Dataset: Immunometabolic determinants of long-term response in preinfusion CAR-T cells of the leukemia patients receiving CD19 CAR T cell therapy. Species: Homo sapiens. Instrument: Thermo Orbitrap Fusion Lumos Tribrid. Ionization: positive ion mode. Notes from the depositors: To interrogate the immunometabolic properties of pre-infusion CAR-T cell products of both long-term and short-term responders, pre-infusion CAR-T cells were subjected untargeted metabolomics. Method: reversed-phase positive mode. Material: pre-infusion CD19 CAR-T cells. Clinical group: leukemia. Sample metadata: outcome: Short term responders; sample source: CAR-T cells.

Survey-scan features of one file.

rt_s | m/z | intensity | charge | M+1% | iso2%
314 | 1224.2358 | 1.5e5 | - | - | -
314 | 769.3329 | 1.5e5 | - | - | -
314 | 1224.0954 | 1.5e5 | - | - | -
315 | 779.5192 | 9.3e5 | - | - | -
315 | 857.4704 | 6.1e5 | - | - | -
315 | 158.0028 | 5.6e5 | - | - | -
315 | 779.7924 | 5.0e5 | - | - | -
315 | 779.4278 | 4.7e5 | - | - | -
315 | 857.2694 | 4.5e5 | 2 | 56 | -
315 | 779.9745 | 2.5e5 | - | - | -
315 | 578.3387 | 2.3e5 | - | - | -
315 | 780.0662 | 1.5e5 | - | - | -
315 | 714.6433 | 8.0e5 | - | - | -
315 | 714.5601 | 5.6e5 | 3 | 97 | -
315 | 857.5707 | 4.3e5 | - | - | -
315 | 714.4763 | 4.0e5 | 3 | 170 | -
315 | 705.0567 | 1.9e5 | - | - | -
316 | 186.9564 | 1.5e5 | - | - | -
316 | 390.0716 | 1.5e5 | - | - | -
317 | 169.0859 | 7.9e5 | 1 | 12 | -
317 | 232.1909 | 5.9e5 | - | - | -
318 | 991.3111 | 2.0e5 | - | - | -
318 | 1132.6396 | 1.9e5 | - | - | -
318 | 881.2780 | 1.7e5 | - | - | -
318 | 264.1595 | 2.6e5 | - | - | -
318 | 592.3177 | 2.0e5 | 1 | 32 | -
318 | 933.0582 | 1.8e5 | - | - | -
318 | 933.0005 | 1.8e5 | - | - | -
318 | 881.3900 | 1.8e5 | - | - | -
318 | 143.9969 | 1.7e5 | - | - | -
319 | 124.0869 | 3.6e5 | - | - | -
319 | 991.1863 | 2.9e5 | - | - | -
319 | 1057.3305 | 2.6e5 | - | - | -
319 | 143.0396 | 2.6e5 | - | - | -
319 | 1132.7116 | 2.6e5 | - | - | -
319 | 933.1758 | 2.2e5 | - | - | -
319 | 1132.8536 | 2.1e5 | - | - | -
319 | 622.3645 | 2.0e5 | - | - | -
319 | 991.2488 | 1.9e5 | - | - | -
319 | 1057.4623 | 1.7e5 | - | - | -
319 | 932.9418 | 1.6e5 | - | - | -
319 | 453.3437 | 2.9e5 | - | - | -
319 | 211.0942 | 2.1e5 | - | - | -
319 | 881.2219 | 1.7e5 | - | - | -
320 | 218.2114 | 1.1e6 | 1 | 12 | -
320 | 652.4115 | 9.3e5 | 1 | 28 | 9
320 | 215.9784 | 1.9e5 | - | - | -
320 | 1132.7812 | 1.8e5 | - | - | -
320 | 284.2068 | 9.5e5 | 1 | 13 | -
320 | 991.1240 | 1.7e5 | - | - | -
320 | 169.9772 | 1.7e5 | - | - | -
321 | 991.4995 | 1.8e5 | - | - | -
321 | 192.1020 | 1.4e6 | 1 | 13 | -
321 | 566.4276 | 6.1e5 | 1 | 33 | -
323 | 636.3439 | 1.7e5 | 1 | 38 | -
323 | 357.2359 | 3.6e5 | 2 | 30 | -
323 | 348.7226 | 2.4e5 | 2 | 27 | -
324 | 696.4379 | 3.6e5 | 1 | 35 | -
324 | 158.9613 | 5.7e5 | - | - | -
325 | 124.0869 | 3.3e5 | - | - | -
325 | 213.1121 | 1.7e5 | - | - | -
325 | 128.1069 | 2.0e5 | - | - | -
326 | 113.1072 | 3.9e5 | - | - | -
326 | 118.0862 | 1.5e6 | - | - | -
326 | 125.9862 | 6.1e5 | - | - | -
326 | 379.2490 | 4.3e5 | - | - | -
326 | 167.0127 | 3.2e5 | - | - | -
327 | 370.7357 | 2.4e5 | - | - | -
327 | 740.4638 | 1.6e5 | 1 | 43 | -
328 | 129.0730 | 1.5e5 | - | - | -
330 | 401.2620 | 2.6e5 | 2 | 46 | -
330 | 129.1022 | 4.0e5 | - | - | -
331 | 126.1025 | 6.5e5 | - | - | -
331 | 111.0916 | 5.6e5 | - | - | -
331 | 112.0869 | 1.9e5 | - | - | -
331 | 153.1135 | 1.7e5 | - | - | -
332 | 218.2115 | 3.7e5 | - | - | -
332 | 141.0851 | 2.3e5 | - | - | -
333 | 137.0708 | 1.5e5 | - | - | -
334 | 113.1072 | 5.3e5 | - | - | -
334 | 129.1022 | 4.8e5 | - | - | -
334 | 423.2754 | 2.7e5 | - | - | -
334 | 128.1182 | 2.7e5 | - | - | -
334 | 151.0975 | 1.9e5 | - | - | -
334 | 113.0709 | 1.0e6 | - | - | -
334 | 125.0902 | 4.2e5 | - | - | -
334 | 125.0709 | 3.5e5 | - | - | -
334 | 163.0977 | 2.2e5 | - | - | -
335 | 131.0815 | 4.3e5 | - | - | -
336 | 213.1134 | 8.5e5 | 1 | 12 | -
336 | 121.0841 | 7.1e5 | 1 | 7 | -
336 | 209.1002 | 5.5e5 | 1 | 12 | -
336 | 113.1072 | 5.4e5 | - | - | -
336 | 125.0363 | 3.4e5 | - | - | -
336 | 445.2883 | 2.7e5 | 2 | 52 | -
336 | 225.1136 | 8.8e5 | - | - | -
336 | 253.0641 | 2.0e5 | - | - | -
338 | 467.3015 | 2.6e5 | - | - | -
339 | 113.9636 | 6.4e5 | - | - | -
339 | 123.0804 | 3.3e5 | - | - | -
